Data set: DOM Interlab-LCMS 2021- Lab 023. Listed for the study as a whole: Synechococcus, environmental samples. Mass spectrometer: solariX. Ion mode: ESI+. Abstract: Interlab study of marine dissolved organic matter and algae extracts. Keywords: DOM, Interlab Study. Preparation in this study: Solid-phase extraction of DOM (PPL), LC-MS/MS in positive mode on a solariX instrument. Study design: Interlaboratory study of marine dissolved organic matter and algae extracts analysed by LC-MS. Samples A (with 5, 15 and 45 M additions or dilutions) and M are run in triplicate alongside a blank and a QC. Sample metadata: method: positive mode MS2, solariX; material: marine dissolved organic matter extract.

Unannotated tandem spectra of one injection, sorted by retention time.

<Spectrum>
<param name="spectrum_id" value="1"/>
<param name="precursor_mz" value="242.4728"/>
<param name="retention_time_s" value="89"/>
<mz>154.969 172.979 176.970 182.964 184.961 190.990 192.987 199.942 200.939 200.974 201.975 202.972 216.952 217.953 218.949 218.985 219.986 220.983 225.988 234.962 235.964 236.960</mz>
<relInt>4.1 10.8 3.3 9.4 8.2 6.6 9.1 4.0 4.8 12.1 3.5 4.6 4.1 5.2 6.6 45.9 98.0 100.0 5.3 3.5 5.2 7.2</relInt>
</Spectrum>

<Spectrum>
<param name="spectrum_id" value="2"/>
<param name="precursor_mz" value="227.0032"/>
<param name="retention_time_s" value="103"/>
<mz>158.965 174.939 176.970 188.965</mz>
<relInt>100.0 3.0 3.3 14.8</relInt>
</Spectrum>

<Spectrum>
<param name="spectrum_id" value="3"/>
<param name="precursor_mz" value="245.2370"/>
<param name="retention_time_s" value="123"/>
<mz>186.077 186.101 187.104 197.093 199.109 209.093 227.104 230.091 231.094</mz>
<relInt>7.6 80.6 5.5 9.1 6.7 28.9 11.4 100.0 7.4</relInt>
</Spectrum>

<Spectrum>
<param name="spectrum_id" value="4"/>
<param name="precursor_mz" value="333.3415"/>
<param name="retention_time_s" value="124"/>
<mz>167.068 176.970 227.104 230.128 245.115 274.118 303.120</mz>
<relInt>3.9 3.9 6.5 5.3 100.0 4.2 4.6</relInt>
</Spectrum>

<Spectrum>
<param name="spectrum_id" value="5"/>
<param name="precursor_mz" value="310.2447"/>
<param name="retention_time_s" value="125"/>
<mz>176.970 245.115 292.141</mz>
<relInt>5.1 100.0 13.2</relInt>
</Spectrum>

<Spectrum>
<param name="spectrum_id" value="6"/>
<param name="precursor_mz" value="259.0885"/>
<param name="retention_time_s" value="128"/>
<mz>170.082 184.085 185.093 201.125 204.088 211.109 212.080 213.088 223.109 241.120 244.107 245.110</mz>
<relInt>5.7 6.0 3.4 3.8 3.0 6.3 7.9 11.5 20.1 6.9 100.0 10.1</relInt>
</Spectrum>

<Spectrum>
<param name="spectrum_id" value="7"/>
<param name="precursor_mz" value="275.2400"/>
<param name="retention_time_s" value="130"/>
<mz>167.082 174.075 176.970 213.088 227.104 239.104 260.102</mz>
<relInt>21.3 16.2 15.9 16.2 44.0 14.5 100.0</relInt>
</Spectrum>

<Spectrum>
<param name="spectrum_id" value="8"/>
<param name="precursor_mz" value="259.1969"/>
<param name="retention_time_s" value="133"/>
<mz>176.970 184.085 204.088 211.109 212.081 213.088 223.109 244.107 245.110 246.099 250.166</mz>
<relInt>7.5 7.8 20.9 7.5 9.5 15.4 21.7 100.0 9.2 24.8 17.4</relInt>
</Spectrum>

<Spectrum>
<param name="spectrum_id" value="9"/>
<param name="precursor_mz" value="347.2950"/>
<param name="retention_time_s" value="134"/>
<mz>204.088 259.130 310.152 325.115</mz>
<relInt>3.6 100.0 3.7 3.5</relInt>
</Spectrum>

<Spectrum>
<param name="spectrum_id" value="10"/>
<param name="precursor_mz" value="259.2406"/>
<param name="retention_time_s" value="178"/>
<mz>170.082 184.085 202.181 204.088 211.109 212.080 213.088 223.109 241.120 244.107 245.110</mz>
<relInt>6.1 5.7 5.1 8.6 5.7 8.2 13.5 19.6 6.7 100.0 9.5</relInt>
</Spectrum>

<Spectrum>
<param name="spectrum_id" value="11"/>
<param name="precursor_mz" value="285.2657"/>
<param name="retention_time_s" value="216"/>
<mz>176.970 239.141 252.112 270.123</mz>
<relInt>26.9 31.1 44.7 100.0</relInt>
</Spectrum>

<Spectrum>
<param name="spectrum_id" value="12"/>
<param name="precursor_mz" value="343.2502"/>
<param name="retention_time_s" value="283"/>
<mz>176.970 188.093 204.088 257.249 294.156</mz>
<relInt>47.6 100.0 94.4 80.7 67.2</relInt>
</Spectrum>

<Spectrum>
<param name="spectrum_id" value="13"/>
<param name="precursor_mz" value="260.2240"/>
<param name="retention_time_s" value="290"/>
<mz>152.072 154.087 160.098 164.072 178.051 180.067 182.082 184.098 186.077 196.098 200.093 210.077 212.093 214.109 215.112 224.093 225.096 242.104</mz>
<relInt>9.5 8.5 27.3 4.5 4.1 11.3 25.4 5.7 16.4 5.3 11.3 15.4 14.4 100.0 11.3 22.9 3.1 10.9</relInt>
</Spectrum>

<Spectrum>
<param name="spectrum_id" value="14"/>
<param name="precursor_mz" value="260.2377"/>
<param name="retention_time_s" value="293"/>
<mz>150.056 152.072 154.087 160.098 164.072 176.970 178.051 180.067 182.082 184.098 186.077 196.098 200.093 210.077 212.093 214.109 215.112 224.093 242.104</mz>
<relInt>4.2 14.5 13.1 34.6 5.7 3.6 4.4 14.2 30.3 7.7 20.4 7.5 14.0 20.3 16.9 100.0 11.4 22.2 11.4</relInt>
</Spectrum>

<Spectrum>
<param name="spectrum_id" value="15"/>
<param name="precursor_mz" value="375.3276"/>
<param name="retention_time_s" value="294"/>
<mz>176.970 180.067 210.077 214.109 242.104 260.114 261.118 331.152</mz>
<relInt>10.1 16.0 20.5 100.0 15.1 8.7 22.4 37.4</relInt>
</Spectrum>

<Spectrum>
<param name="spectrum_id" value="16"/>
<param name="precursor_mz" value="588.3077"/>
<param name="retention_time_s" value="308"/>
<mz>196.082 218.104 257.249 366.215 396.189 488.169 520.195 521.199 552.222 553.226 570.234</mz>
<relInt>23.1 12.4 11.6 11.2 17.9 28.6 100.0 23.6 90.1 27.2 13.1</relInt>
</Spectrum>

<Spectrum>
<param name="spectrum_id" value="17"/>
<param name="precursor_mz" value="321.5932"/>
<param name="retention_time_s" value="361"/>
<mz>176.970 287.104 303.136 305.115 305.152 319.131</mz>
<relInt>35.0 33.9 58.8 100.0 33.1 30.6</relInt>
</Spectrum>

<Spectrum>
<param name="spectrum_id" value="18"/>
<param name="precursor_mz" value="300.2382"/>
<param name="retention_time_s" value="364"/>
<mz>177.113 178.117 195.124 221.140 239.150 283.177 284.180 298.131 298.167 298.203</mz>
<relInt>67.1 8.6 9.9 4.4 9.2 100.0 14.6 5.2 6.9 8.8</relInt>
</Spectrum>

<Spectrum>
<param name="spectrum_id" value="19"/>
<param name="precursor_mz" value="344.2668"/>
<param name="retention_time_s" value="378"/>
<mz>177.113 178.117 221.140 228.124 239.150 279.136 283.177 327.203 328.207 342.157 342.193</mz>
<relInt>33.5 5.2 10.8 5.4 8.4 3.1 5.4 100.0 14.5 3.4 5.5</relInt>
</Spectrum>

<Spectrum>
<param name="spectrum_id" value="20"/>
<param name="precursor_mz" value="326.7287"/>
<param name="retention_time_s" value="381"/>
<mz>164.078 176.970 177.113 239.150 265.120 283.177 307.131 308.115 308.151 310.130 325.141 325.178 325.186</mz>
<relInt>27.5 16.6 100.0 20.1 16.2 16.1 25.2 28.4 16.8 20.1 45.8 63.1 19.3</relInt>
</Spectrum>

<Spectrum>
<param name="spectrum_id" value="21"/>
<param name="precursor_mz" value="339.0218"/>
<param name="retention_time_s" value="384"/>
<mz>179.071 180.075 196.098 197.101 307.131 319.131 320.115 321.110 321.147 322.130 322.142 323.115 323.126 324.110 337.141 337.178 337.185</mz>
<relInt>73.8 6.7 100.0 9.5 5.4 6.5 5.6 8.1 8.6 19.5 13.3 5.1 6.7 6.6 33.2 23.8 6.5</relInt>
</Spectrum>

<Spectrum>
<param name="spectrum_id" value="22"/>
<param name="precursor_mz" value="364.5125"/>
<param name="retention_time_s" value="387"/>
<mz>176.970 182.107 331.131 347.126 347.162 348.110 349.094 349.105 349.141 362.162 362.173 362.198 362.234</mz>
<relInt>37.9 35.1 38.1 48.1 32.5 40.4 33.2 30.4 71.4 71.1 34.7 100.0 39.4</relInt>
</Spectrum>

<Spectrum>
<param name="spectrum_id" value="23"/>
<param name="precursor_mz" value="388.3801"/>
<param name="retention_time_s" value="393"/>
<mz>177.113 178.117 221.140 265.166 283.177 310.167 327.203 353.219 371.230 372.233</mz>
<relInt>33.2 3.5 9.0 5.1 7.8 3.6 5.0 3.2 100.0 18.5</relInt>
</Spectrum>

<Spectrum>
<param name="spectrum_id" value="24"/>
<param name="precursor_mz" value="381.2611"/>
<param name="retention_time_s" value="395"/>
<mz>176.970 177.113 201.165 229.160 246.187 319.119 347.115 351.121 362.126 363.110 363.121 363.157 364.105 364.141 365.125 365.136 366.121 371.230 379.152 379.189 379.197 379.233</mz>
<relInt>25.1 27.9 31.1 32.1 82.3 32.6 27.3 25.0 30.4 38.9 57.3 56.9 38.4 46.7 48.6 56.1 39.7 93.4 100.0 93.6 34.2 29.2</relInt>
</Spectrum>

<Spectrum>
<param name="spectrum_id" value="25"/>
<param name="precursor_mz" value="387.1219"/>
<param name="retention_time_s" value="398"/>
<mz>176.970 177.113 293.151 296.151 325.142 337.142 351.110 351.157 352.178 363.157 367.152 368.136 369.120 369.168 371.230 378.193 379.188 381.168 381.241 385.163 385.199</mz>
<relInt>40.2 38.9 33.6 42.9 31.9 42.9 61.4 46.7 32.9 49.5 38.6 47.0 40.4 63.0 100.0 40.8 45.3 39.5 36.3 59.6 70.2</relInt>
</Spectrum>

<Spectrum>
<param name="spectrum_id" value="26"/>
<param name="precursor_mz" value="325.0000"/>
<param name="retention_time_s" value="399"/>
<mz>176.970 266.164 280.119 291.136 293.115 305.115 305.151 306.099 306.135 307.131 308.115 308.151 309.146 310.154 323.126 323.162 323.206</mz>
<relInt>17.3 29.2 16.9 19.8 23.8 17.8 21.0 18.7 21.3 42.3 32.4 15.2 18.8 55.0 40.2 100.0 23.3</relInt>
</Spectrum>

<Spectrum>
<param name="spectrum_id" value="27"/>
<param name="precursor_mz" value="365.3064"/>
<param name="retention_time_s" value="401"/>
<mz>176.970 301.109 321.099 321.146 333.110 335.126 337.141 338.198 347.126 347.162 348.110 348.146 349.105 349.131 349.142 350.125 363.121 363.157 363.194 363.201</mz>
<relInt>27.3 24.4 23.5 22.2 25.3 34.2 25.5 26.0 51.0 30.4 23.0 25.1 25.8 27.2 72.0 37.8 31.6 100.0 40.8 26.5</relInt>
</Spectrum>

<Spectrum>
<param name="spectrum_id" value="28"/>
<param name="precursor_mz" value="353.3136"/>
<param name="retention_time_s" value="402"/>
<mz>176.970 292.120 319.131 320.115 323.125 334.130 335.115 335.126 335.162 336.110 336.146 337.094 337.130 337.141 338.126 351.121 351.157 351.194 351.201</mz>
<relInt>24.6 24.0 43.7 29.5 23.8 37.4 26.2 62.9 41.5 36.6 37.4 29.4 31.7 44.5 44.9 31.8 100.0 42.6 33.7</relInt>
</Spectrum>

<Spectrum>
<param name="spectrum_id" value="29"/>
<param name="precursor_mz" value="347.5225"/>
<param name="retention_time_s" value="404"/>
<mz>182.119 183.122 242.140 315.136 316.139 317.152 331.131 345.146</mz>
<relInt>47.9 4.1 9.8 100.0 16.5 4.8 5.1 5.1</relInt>
</Spectrum>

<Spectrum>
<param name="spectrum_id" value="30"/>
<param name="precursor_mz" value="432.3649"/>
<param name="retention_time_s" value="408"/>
<mz>177.113 221.140 265.166 309.193 327.203 354.120 363.157 371.230 380.209 383.147 385.163 391.153 413.146 415.256 416.260 417.168 420.179 430.163 430.173 430.200 430.210 430.226</mz>
<relInt>22.0 8.7 3.7 3.9 5.6 3.6 4.2 4.6 3.8 4.7 3.5 3.6 4.8 100.0 20.2 5.7 3.5 4.1 6.2 5.5 3.9 4.1</relInt>
</Spectrum>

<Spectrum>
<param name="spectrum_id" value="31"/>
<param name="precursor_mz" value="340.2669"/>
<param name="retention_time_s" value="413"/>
<mz>161.126 170.131 209.166 227.177 322.251 323.254</mz>
<relInt>5.0 4.0 5.4 3.3 100.0 18.7</relInt>
</Spectrum>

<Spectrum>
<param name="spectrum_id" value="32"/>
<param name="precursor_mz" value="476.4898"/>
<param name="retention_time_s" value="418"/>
<mz>153.095 177.113 221.140 265.166 353.219 371.230 372.288 384.132 409.163 410.147 411.131 415.256 428.158 459.283 460.286 474.190</mz>
<relInt>6.6 14.1 6.9 5.1 4.1 3.8 7.1 3.4 6.1 3.6 4.3 3.0 4.4 100.0 23.7 4.1</relInt>
</Spectrum>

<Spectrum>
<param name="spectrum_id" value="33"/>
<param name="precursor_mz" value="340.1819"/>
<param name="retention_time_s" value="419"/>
<mz>176.970 177.113 277.109 307.131 321.135 321.146 322.094 322.130 322.251 323.115 323.125 323.254 324.110 324.147 338.125 338.162 338.198 338.234 340.177</mz>
<relInt>5.8 8.3 8.5 9.1 5.4 11.2 5.4 14.1 100.0 6.8 7.7 17.5 6.7 6.3 16.5 19.4 22.0 21.7 19.9</relInt>
</Spectrum>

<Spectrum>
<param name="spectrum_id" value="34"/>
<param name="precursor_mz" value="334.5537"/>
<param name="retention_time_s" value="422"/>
<mz>167.102 168.110 176.970 301.156 303.136 305.115 317.115 319.130 332.188 332.224</mz>
<relInt>62.4 58.3 53.9 82.2 55.0 53.9 58.5 71.1 100.0 55.9</relInt>
</Spectrum>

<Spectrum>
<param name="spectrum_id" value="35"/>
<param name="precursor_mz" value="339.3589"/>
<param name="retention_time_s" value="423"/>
<mz>170.099 175.113 203.108 235.134 251.140 275.162 277.109 305.104 305.115 307.131 320.115 321.147 322.130 322.167 323.114 324.110 324.170 325.173 336.219 337.141 337.178 337.222</mz>
<relInt>11.9 10.1 44.6 19.7 10.0 48.5 10.4 10.4 10.9 11.7 12.0 17.0 16.4 23.5 12.2 10.0 100.0 20.3 13.5 22.2 26.0 17.4</relInt>
</Spectrum>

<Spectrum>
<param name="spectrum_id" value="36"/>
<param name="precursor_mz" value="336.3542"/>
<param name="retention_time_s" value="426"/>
<mz>176.970 275.129 303.135 305.115 318.135 319.131 320.115 320.152 321.099 321.146 324.170 334.167 334.203</mz>
<relInt>8.1 6.1 6.2 8.5 6.6 13.2 11.7 6.2 7.6 8.9 19.5 13.8 100.0</relInt>
</Spectrum>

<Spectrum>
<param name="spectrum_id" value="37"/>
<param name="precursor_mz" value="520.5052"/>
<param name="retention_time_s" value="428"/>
<mz>176.970 177.113 377.125 383.136 386.184 388.163 391.141 393.168 397.163 399.179 415.163 425.158 426.179 427.174 441.178 455.158 457.136 469.137 503.309 504.313 505.317 518.216</mz>
<relInt>4.8 9.8 5.2 5.8 4.6 4.9 6.8 5.1 8.3 4.6 5.1 7.6 5.5 4.8 4.9 8.3 6.3 5.3 100.0 23.6 4.9 7.5</relInt>
</Spectrum>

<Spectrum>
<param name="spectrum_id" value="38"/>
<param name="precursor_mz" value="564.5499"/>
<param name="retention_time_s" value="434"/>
<mz>177.113 188.122 221.140 265.166 272.151 289.178 309.193 353.219 547.336 548.339 549.341</mz>
<relInt>7.7 8.0 4.1 3.2 4.8 4.0 3.6 3.3 100.0 27.0 5.5</relInt>
</Spectrum>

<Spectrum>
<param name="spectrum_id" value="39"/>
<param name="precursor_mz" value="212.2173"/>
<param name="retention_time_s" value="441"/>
<mz>176.970 195.093</mz>
<relInt>21.0 100.0</relInt>
</Spectrum>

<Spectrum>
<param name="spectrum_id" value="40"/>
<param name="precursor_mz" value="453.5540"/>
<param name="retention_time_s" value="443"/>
<mz>151.116 227.175 322.251 323.254 435.336 436.339</mz>
<relInt>61.1 10.3 36.1 6.4 100.0 26.3</relInt>
</Spectrum>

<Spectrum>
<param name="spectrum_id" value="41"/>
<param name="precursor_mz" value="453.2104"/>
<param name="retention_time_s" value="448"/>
<mz>391.141 409.163 419.136 421.152 422.147 424.163 425.183 433.152 434.147 435.131 435.142 435.167 435.179 435.335 436.127 436.162 437.147 437.158 443.158 451.163 451.174 451.210</mz>
<relInt>40.5 62.3 67.2 65.4 52.0 48.2 61.9 44.0 47.6 71.6 40.4 43.0 52.6 92.0 44.8 48.8 74.4 50.1 70.1 100.0 76.5 74.9</relInt>
</Spectrum>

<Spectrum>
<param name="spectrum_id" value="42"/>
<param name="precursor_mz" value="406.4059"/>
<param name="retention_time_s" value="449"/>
<mz>162.077 203.113 327.125 345.136 359.114 373.130 373.142 377.137 387.158 389.125 389.136 389.161 389.173 390.120 390.157 391.105 391.141 391.152 404.173 404.183 404.209 404.245</mz>
<relInt>24.2 23.6 23.4 23.5 24.7 33.4 42.1 23.2 24.3 36.7 25.3 24.8 24.4 29.5 27.3 31.0 45.4 44.4 31.4 26.0 78.2 100.0</relInt>
</Spectrum>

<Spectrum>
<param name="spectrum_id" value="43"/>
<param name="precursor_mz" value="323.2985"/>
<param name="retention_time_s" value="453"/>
<mz>163.076 180.103 181.106 246.114 306.135 321.147 321.183</mz>
<relInt>4.4 100.0 10.5 3.1 10.3 3.5 4.7</relInt>
</Spectrum>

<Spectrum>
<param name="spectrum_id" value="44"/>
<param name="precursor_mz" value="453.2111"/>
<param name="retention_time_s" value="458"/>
<mz>151.116 176.093 391.141 405.121 417.121 417.157 419.137 421.115 423.168 425.147 433.163 434.147 435.131 435.167 435.179 435.336 436.163 437.147 437.159 439.163 451.174 451.210</mz>
<relInt>56.0 38.4 45.2 40.0 42.4 48.8 79.2 41.0 52.9 48.4 41.3 36.7 60.3 53.7 53.1 89.1 56.2 69.3 44.6 78.4 79.2 100.0</relInt>
</Spectrum>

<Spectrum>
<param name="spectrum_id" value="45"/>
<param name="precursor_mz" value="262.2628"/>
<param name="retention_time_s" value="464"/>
<mz>173.108 199.088 202.062 216.114 217.098 218.102 220.073 221.076 234.125 235.128 244.110</mz>
<relInt>8.5 3.6 15.3 8.2 73.4 10.8 100.0 9.9 54.1 6.0 5.8</relInt>
</Spectrum>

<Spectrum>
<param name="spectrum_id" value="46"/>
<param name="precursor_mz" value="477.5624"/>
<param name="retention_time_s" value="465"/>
<mz>176.970 202.062 216.114 217.098 220.073 221.076 244.110 264.127 276.974 443.136 443.172 459.180 461.146 461.159 461.183 461.194 462.178 475.174 475.211</mz>
<relInt>5.2 11.8 8.4 100.0 15.9 19.0 7.8 7.4 5.0 4.8 4.8 5.8 7.3 6.3 5.4 5.2 6.3 5.5 6.1</relInt>
</Spectrum>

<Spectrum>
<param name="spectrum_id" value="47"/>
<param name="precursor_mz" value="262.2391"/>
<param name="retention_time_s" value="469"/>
<mz>173.108 176.970 202.062 216.114 217.098 218.102 220.073 221.076 234.125 235.128 259.203 260.166 260.199</mz>
<relInt>10.4 7.4 14.6 9.2 88.4 8.1 100.0 10.7 53.1 7.8 7.1 8.2 11.8</relInt>
</Spectrum>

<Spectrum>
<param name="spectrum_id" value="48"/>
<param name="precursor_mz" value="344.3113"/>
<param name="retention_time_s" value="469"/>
<mz>172.123 173.129 176.970 184.171 220.073 242.177 262.120 263.124 264.197 279.124 307.119 325.130 342.156</mz>
<relInt>53.5 22.8 24.1 41.5 100.0 62.2 83.1 19.7 46.8 21.9 22.4 29.5 20.7</relInt>
</Spectrum>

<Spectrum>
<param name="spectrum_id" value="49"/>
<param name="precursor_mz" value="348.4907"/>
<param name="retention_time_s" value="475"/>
<mz>174.110 176.970 269.119 285.114 287.129 305.140 316.193 317.897 319.131 331.120 333.136 333.146 346.203 346.240</mz>
<relInt>97.5 36.0 34.6 35.8 52.9 34.4 100.0 38.9 47.1 42.5 45.8 35.4 58.0 66.4</relInt>
</Spectrum>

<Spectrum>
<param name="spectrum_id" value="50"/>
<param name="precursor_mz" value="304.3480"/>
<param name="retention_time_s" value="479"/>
<mz>152.078 182.119 183.122</mz>
<relInt>4.5 100.0 10.7</relInt>
</Spectrum>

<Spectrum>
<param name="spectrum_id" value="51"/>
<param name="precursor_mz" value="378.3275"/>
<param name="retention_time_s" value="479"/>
<mz>176.970 299.129 301.109 305.160 315.125 317.104 317.140 343.120 345.136 347.126 349.142 361.130 361.141 361.166 362.162 363.109 363.146 363.157 376.141 376.177 376.214 376.251</mz>
<relInt>6.2 9.9 6.9 100.0 7.0 7.8 7.8 6.0 10.1 11.2 6.7 14.0 6.2 9.3 9.5 9.2 13.8 6.3 6.7 9.9 19.1 22.5</relInt>
</Spectrum>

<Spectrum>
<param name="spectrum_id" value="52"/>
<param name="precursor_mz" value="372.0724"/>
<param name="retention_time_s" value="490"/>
<mz>186.128 251.187 293.104 307.120 311.115 321.099 321.135 323.114 325.130 335.115 335.151 337.130 338.125 339.109 339.146 353.125 353.162 354.157 355.141 370.152 370.225 370.240</mz>
<relInt>70.6 72.1 56.8 80.0 60.0 70.6 55.7 56.6 52.4 90.0 67.5 100.0 59.8 74.3 67.9 87.1 57.4 60.5 81.5 99.5 78.2 54.6</relInt>
</Spectrum>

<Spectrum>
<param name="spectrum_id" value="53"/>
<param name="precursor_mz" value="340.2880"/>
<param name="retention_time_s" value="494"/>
<mz>155.108 170.089 175.113 202.124 203.108 204.111 207.139 230.119 233.119 234.150 235.134 251.187 262.145 276.125 280.156 294.172 295.175 307.120 308.151 321.135 323.115 338.235</mz>
<relInt>6.0 6.4 13.3 6.0 42.6 5.6 10.3 9.9 6.4 5.5 18.6 4.4 22.1 5.0 6.0 100.0 16.4 4.9 18.6 4.9 4.3 5.1</relInt>
</Spectrum>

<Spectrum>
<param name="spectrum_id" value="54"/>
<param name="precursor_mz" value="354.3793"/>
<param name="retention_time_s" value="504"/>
<mz>155.108 175.113 177.097 202.124 203.108 207.139 226.109 230.119 234.150 235.134 245.119 262.145 263.149 290.140 294.172 295.175 322.167 323.170</mz>
<relInt>3.8 4.2 14.1 3.4 19.7 4.7 3.0 6.5 4.2 14.5 3.2 24.9 4.1 4.7 100.0 16.5 20.0 3.5</relInt>
</Spectrum>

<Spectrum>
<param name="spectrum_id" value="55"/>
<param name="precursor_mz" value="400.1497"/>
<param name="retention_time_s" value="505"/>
<mz>155.108 200.126 203.108 207.139 235.134 257.151 262.145 322.167 349.130 353.125 356.197 363.146 365.125 365.162 367.141 381.120 381.157 383.136 383.172 385.151 398.147 398.235</mz>
<relInt>38.8 25.7 85.7 62.0 100.0 33.7 66.8 65.3 31.3 28.0 25.9 33.7 46.7 33.3 47.3 41.1 42.4 37.3 26.7 26.4 38.2 30.3</relInt>
</Spectrum>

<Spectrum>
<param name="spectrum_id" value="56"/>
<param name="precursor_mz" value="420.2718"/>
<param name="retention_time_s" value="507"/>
<mz>171.105 198.951 200.949 201.148 202.151 357.135 359.151 373.131 375.146 377.162 383.136 387.146 391.152 401.162 403.141 403.177 405.120 405.157 405.167 418.224 418.261 420.277</mz>
<relInt>4.2 4.7 21.6 100.0 6.2 3.6 4.2 3.7 3.4 3.5 4.0 5.0 4.1 3.5 6.1 7.5 5.0 9.7 4.9 5.8 7.7 4.4</relInt>
</Spectrum>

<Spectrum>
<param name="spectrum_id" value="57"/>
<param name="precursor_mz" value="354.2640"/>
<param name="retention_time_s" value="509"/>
<mz>200.145 203.108 235.134 261.114 262.145 289.109 291.124 294.172 305.104 307.120 316.229 317.140 319.120 321.135 322.131 335.151 336.146 337.130 337.166 339.146 352.142 352.178</mz>
<relInt>69.7 59.8 29.8 33.0 51.9 31.8 44.2 100.0 27.1 44.3 32.6 37.0 30.7 34.2 27.9 35.4 36.1 53.5 30.6 35.8 28.9 29.6</relInt>
</Spectrum>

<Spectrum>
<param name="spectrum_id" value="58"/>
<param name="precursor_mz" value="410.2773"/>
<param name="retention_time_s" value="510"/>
<mz>200.145 331.120 345.135 349.130 359.115 361.130 363.110 363.146 373.131 375.146 377.125 377.162 391.141 391.177 393.120 393.157 394.152 395.136 395.172 408.168 408.204 408.240</mz>
<relInt>100.0 17.9 20.4 22.4 17.6 23.9 19.4 22.8 18.0 32.2 33.3 29.6 31.7 21.4 22.8 41.7 17.3 37.5 24.0 21.5 17.4 25.3</relInt>
</Spectrum>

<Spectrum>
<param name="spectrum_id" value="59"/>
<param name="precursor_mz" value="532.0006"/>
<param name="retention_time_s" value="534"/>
<mz>161.082 205.108 249.135 309.229 391.141 399.167 407.136 431.173 435.168 443.158 455.158 469.138 481.174 482.206 495.152 495.190 497.169 502.231 513.164 513.201 515.180 515.216</mz>
<relInt>33.4 36.1 39.3 55.5 36.5 32.6 43.6 33.2 35.0 53.7 100.0 37.2 36.3 35.9 32.3 44.7 39.2 37.5 36.4 63.7 38.1 34.2</relInt>
</Spectrum>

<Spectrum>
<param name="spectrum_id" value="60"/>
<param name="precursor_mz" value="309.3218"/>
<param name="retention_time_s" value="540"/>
<mz>175.134 197.118 203.108 245.119 278.104 291.124</mz>
<relInt>100.0 45.9 30.1 41.4 31.9 31.2</relInt>
</Spectrum>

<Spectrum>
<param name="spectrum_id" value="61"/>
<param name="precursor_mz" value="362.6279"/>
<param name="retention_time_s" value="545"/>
<mz>172.134 176.970 181.095 287.129 299.129 301.145 305.140 317.140 319.156 327.161 329.104 329.140 331.131 333.110 333.135 343.156 345.135 345.172 346.130 347.151 360.277</mz>
<relInt>44.3 37.4 59.4 46.4 52.6 74.4 38.4 53.3 48.1 43.0 38.5 67.0 49.1 49.6 38.9 42.5 73.5 54.9 39.2 100.0 58.7</relInt>
</Spectrum>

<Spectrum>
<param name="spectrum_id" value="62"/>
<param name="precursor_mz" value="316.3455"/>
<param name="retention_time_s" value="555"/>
<mz>158.115 176.970</mz>
<relInt>100.0 48.7</relInt>
</Spectrum>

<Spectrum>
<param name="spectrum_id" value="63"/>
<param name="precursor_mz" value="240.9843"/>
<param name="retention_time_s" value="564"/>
<mz>149.061 165.092 167.071 168.075 176.970 183.103</mz>
<relInt>3.7 3.3 100.0 8.0 3.2 3.5</relInt>
</Spectrum>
